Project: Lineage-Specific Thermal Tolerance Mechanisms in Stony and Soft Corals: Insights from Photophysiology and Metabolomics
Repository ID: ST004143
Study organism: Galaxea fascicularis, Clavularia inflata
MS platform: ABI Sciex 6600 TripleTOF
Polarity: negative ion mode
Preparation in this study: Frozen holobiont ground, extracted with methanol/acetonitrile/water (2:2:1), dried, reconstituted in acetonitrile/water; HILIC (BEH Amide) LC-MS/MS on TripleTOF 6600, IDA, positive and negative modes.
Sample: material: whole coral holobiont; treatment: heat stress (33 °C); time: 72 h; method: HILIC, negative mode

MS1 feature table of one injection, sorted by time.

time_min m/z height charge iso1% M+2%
4.27 490.2283 2.2e3 1 25 -
4.28 343.0349 1.8e4 1 36 34
4.28 317.0025 9.7e3 1 22 32
4.28 259.0128 6.8e3 - - -
4.28 302.0262 3.6e3 - - -
4.28 303.0233 3.3e3 1 26 13
4.28 663.2868 2.5e3 1 27 -
4.29 372.1745 4.4e3 1 21 -
4.29 746.4042 3.6e3 - - -
4.29 274.9924 2.9e3 1 18 -
4.29 1053.5699 2.7e3 - - -
4.29 1052.8990 1.8e3 - - -
4.30 374.9904 2.1e4 - - -
4.30 332.9799 5.4e3 - - -
4.30 212.0849 5.0e3 - - -
4.30 283.0271 3.2e3 - - -
4.30 388.0753 2.5e3 - - -
4.30 414.1076 2.3e3 - - -
4.30 404.0532 1.8e3 - - -
4.31 288.0753 2.6e4 1 12 2
4.31 272.0978 2.5e4 1 24 17
4.31 174.9918 1.6e4 - - -
4.31 430.0852 7.8e3 1 30 18
4.31 246.0646 6.1e3 1 9 -
4.31 446.0618 4.9e3 1 15 -
4.31 416.2009 2.2e3 - - -
4.31 303.0640 2.0e3 - - -
4.31 308.0651 1.9e3 - - -
4.31 346.0351 1.8e3 - - -
4.31 228.0550 1.7e3 - - -
4.31 372.0979 1.7e3 - - -
4.32 444.2435 4.4e3 - - -
4.32 357.2114 4.1e3 - - -
4.32 138.0190 3.6e3 - - -
4.32 304.0960 3.6e3 1 34 -
4.32 458.2586 3.3e3 - - -
4.32 544.3119 3.2e3 - - -
4.32 160.0606 2.3e3 - - -
4.32 323.0790 2.2e3 - - -
4.32 152.9951 2.0e3 - - -
